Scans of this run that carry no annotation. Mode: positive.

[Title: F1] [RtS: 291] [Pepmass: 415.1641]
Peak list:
	153.020, 66
	209.047, 265
	210.052, 47
	227.058, 942
	228.061, 64
	245.069, 999
	246.072, 114
	263.080, 503
	415.164, 97

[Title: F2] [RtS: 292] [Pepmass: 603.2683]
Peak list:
	227.058, 406
	245.069, 597
	246.072, 61
	263.080, 380
	264.082, 47
	414.178, 82
	415.163, 999
	416.166, 203
	417.167, 42
	433.177, 40

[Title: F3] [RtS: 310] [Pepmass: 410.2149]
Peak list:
	335.183, 109
	353.190, 55
	410.216, 999

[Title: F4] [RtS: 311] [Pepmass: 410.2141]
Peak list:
	241.071, 41
	259.084, 48
	335.182, 82
	353.191, 109
	410.213, 999

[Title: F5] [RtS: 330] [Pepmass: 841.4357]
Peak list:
	424.232, 54
	440.194, 999
	441.198, 250
	442.203, 136
	458.166, 61

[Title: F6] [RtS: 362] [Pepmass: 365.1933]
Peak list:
	365.194, 999

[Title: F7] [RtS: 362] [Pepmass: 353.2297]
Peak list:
	351.213, 998
	353.230, 999

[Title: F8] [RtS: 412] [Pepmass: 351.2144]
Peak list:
	135.117, 42
	213.042, 36
	229.078, 39
	335.217, 44
	349.166, 46
	351.214, 999

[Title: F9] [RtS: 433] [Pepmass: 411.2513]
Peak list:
	411.250, 999

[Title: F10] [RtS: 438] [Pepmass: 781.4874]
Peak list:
	384.241, 31
	394.255, 237
	395.258, 38
	410.221, 999
	411.224, 201
	412.226, 46
	428.232, 526
	429.235, 93
	430.233, 27
	781.486, 106

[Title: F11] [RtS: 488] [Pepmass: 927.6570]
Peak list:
	317.177, 211
	335.188, 999
	336.191, 231
	353.198, 770
	354.202, 160
	595.405, 131
	613.412, 280
	614.415, 114
	631.423, 325
	632.428, 139

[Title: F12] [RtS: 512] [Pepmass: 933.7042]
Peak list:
	319.194, 575
	337.204, 999
	338.208, 186
	339.190, 641
	355.214, 818
	356.220, 228
	373.226, 247
	617.445, 346
	635.455, 854
	636.458, 251

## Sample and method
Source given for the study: Homo sapiens
Instrument: maXis
Data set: Mattress Dust
Keywords: asthma
